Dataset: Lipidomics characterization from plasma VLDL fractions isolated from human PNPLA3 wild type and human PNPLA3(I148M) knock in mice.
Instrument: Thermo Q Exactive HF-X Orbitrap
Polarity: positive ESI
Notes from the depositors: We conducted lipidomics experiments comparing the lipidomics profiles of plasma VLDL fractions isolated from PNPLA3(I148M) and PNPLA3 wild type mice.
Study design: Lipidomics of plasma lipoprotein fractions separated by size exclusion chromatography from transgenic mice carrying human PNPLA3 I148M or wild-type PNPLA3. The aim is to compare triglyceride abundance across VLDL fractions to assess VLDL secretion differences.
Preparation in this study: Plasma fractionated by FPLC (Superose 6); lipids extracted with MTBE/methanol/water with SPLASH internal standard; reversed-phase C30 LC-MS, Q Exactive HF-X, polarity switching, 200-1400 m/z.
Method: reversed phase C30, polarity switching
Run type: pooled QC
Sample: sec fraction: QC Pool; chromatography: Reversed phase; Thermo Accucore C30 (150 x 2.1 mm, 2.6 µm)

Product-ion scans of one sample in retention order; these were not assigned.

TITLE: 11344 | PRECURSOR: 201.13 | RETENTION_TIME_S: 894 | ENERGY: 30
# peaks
55.78; 76
58.25; 80
60.09; 78
68.13; 88
78.43; 86
88.14; 91
89.87; 100
151.80; 99
182.30; 90
184.99; 89

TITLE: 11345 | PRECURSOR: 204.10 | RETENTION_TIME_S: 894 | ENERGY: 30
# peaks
52.59; 84
59.45; 80
65.90; 96
71.25; 93
71.61; 90
71.62; 100
73.75; 79
75.40; 85
77.87; 100
78.15; 89
84.33; 87
85.22; 88
89.25; 84
102.10; 89
106.86; 79
131.21; 93
164.75; 88
200.27; 88

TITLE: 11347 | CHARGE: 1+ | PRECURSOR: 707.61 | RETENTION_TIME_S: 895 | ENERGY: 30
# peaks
57.29; 29
65.41; 30
65.45; 32
65.46; 30
77.36; 30
79.03; 38
86.34; 35
99.77; 34
100.35; 34
142.32; 33
150.40; 30
220.34; 34
224.92; 100
282.34; 32
380.04; 35
430.76; 40
547.08; 42

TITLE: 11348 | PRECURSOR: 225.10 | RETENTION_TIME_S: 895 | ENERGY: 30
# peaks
51.90; 18
52.35; 22
65.74; 19
102.96; 20
107.36; 24
140.17; 21
222.68; 100

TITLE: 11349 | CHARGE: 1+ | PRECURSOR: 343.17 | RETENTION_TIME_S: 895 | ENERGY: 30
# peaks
52.04; 25
60.53; 31
65.38; 44
68.00; 39
68.08; 36
68.21; 38
69.77; 34
72.26; 27
76.96; 39
93.91; 28
125.22; 28
147.31; 33
148.82; 29
154.10; 28
298.12; 34
301.49; 100
317.75; 31
340.40; 35

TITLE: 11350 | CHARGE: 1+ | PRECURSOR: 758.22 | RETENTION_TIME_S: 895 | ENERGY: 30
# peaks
62.96; 12
62.97; 15
65.56; 13
68.14; 11
78.72; 12
102.88; 12
113.76; 13
120.49; 14
131.13; 14
204.14; 13
213.43; 11
220.73; 100
263.78; 11
301.48; 19
301.50; 26
405.50; 12
491.12; 13
666.95; 13

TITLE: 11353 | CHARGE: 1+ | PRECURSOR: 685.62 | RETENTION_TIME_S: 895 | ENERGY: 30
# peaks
57.12; 18
65.37; 18
65.46; 19
76.84; 22
94.49; 20
115.27; 19
122.28; 20
128.94; 19
145.08; 22
154.96; 19
168.32; 19
222.59; 100
224.46; 23
259.40; 23
301.49; 22
303.77; 24
394.42; 25
410.27; 20

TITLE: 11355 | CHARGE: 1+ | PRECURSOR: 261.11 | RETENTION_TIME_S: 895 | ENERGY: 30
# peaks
59.14; 78
60.28; 71
62.97; 75
63.00; 75
65.53; 67
65.56; 100
68.24; 81
71.03; 79
71.03; 65
71.09; 70
71.12; 70
88.42; 79
88.62; 73
100.81; 70
126.91; 66
135.30; 73
135.51; 78
214.45; 78

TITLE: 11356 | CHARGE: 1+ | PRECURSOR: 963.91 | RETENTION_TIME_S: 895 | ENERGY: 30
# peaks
68.12; 42
74.02; 38
79.92; 35
84.46; 31
102.10; 30
110.51; 29
112.11; 29
157.99; 33
232.66; 40
269.68; 34
276.48; 32
301.48; 100
342.96; 39
699.70; 34
745.03; 36
795.34; 34
940.33; 37

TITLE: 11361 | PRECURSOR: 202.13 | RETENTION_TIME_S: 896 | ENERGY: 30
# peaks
65.02; 70
65.05; 94
65.91; 68
67.72; 100
67.75; 90
78.36; 84
79.76; 78
80.43; 72
92.53; 81
118.69; 96
119.04; 77

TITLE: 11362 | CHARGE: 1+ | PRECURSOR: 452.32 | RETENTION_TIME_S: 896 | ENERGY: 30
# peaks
52.61; 54
57.75; 58
58.49; 51
62.46; 49
62.47; 67
62.82; 50
64.99; 70
67.64; 52
76.81; 53
84.90; 63
102.05; 52
112.15; 56
122.26; 53
239.44; 50
286.23; 59
301.48; 79
301.50; 100
431.66; 56

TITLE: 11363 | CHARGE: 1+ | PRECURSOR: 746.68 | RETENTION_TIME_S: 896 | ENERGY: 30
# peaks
58.47; 45
60.72; 41
63.01; 42
63.13; 44
65.80; 43
68.25; 42
68.39; 47
92.93; 41
115.26; 42
129.67; 48
129.83; 42
141.31; 44
142.51; 44
147.47; 42
219.19; 40
301.50; 100
303.95; 48
305.13; 47
